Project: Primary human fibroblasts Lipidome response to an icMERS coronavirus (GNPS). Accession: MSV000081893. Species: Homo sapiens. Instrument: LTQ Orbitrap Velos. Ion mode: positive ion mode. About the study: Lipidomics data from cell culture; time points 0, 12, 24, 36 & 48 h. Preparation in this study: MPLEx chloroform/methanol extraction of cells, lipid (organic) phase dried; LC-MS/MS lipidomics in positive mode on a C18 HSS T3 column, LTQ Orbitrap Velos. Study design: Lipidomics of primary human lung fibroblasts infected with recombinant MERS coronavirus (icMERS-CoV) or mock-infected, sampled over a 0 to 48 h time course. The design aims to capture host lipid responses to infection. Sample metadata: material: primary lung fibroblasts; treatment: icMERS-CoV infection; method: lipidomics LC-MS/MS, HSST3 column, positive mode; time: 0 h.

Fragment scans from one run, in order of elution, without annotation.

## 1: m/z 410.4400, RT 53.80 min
strong (>30%): 392.4245 393.4705
medium (5-30%): 123.0887 284.3291 341.6629 352.4132 354.3974 378.3039 380.3593 391.4494

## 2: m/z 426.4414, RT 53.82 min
strong (>30%): 408.4283 409.3883
medium (5-30%): 259.2759 352.3855 353.3049 356.6533 366.3116 367.4386 370.4582 392.3884

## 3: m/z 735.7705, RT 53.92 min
strong (>30%): 184.0727 368.3873 369.3907
medium (5-30%): 185.0764 186.0771 387.2874

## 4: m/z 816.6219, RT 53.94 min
strong (>30%): 631.6770 675.6670
medium (5-30%): 184.1120 629.7198 630.6591 757.7123 798.7056 799.7872
weak (<5%): 603.6477 773.5477

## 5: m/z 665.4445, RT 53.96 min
strong (>30%): 184.0726 309.2770
medium (5-30%): 95.0854 185.0773 275.8358 310.2820 345.8163 352.3891 588.6996 609.8034

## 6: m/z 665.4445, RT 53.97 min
strong (>30%): 184.0626 609.5546 630.6097 646.6817 647.6450
medium (5-30%): 309.3695 605.5324 607.6271 608.5205 648.6016

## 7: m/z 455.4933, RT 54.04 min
strong (>30%): 395.4752 437.5085
medium (5-30%): 187.1485 396.3552 397.4183 399.2908 413.2844 420.4570 438.4058

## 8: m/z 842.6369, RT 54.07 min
strong (>30%): 184.0726
medium (5-30%): 146.9815 311.2932
weak (<5%): 124.9993

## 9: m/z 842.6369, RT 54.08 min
strong (>30%): 657.7428 701.7137 783.7278
medium (5-30%): 311.3804 655.7985 656.7908 659.6686 784.7887 824.8444
weak (<5%): 782.7272

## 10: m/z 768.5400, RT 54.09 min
strong (>30%): 184.0728 627.5234
medium (5-30%): 146.9814 339.2887 340.2921 563.5018 585.4838 626.5200 709.4754 768.5492

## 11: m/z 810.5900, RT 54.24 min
strong (>30%): 184.0326
medium (5-30%): 185.0241 186.0158

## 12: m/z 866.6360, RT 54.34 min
strong (>30%): 184.0726
medium (5-30%): 146.9818 243.2089 307.2627 598.4853 681.5782
weak (<5%): 683.3923
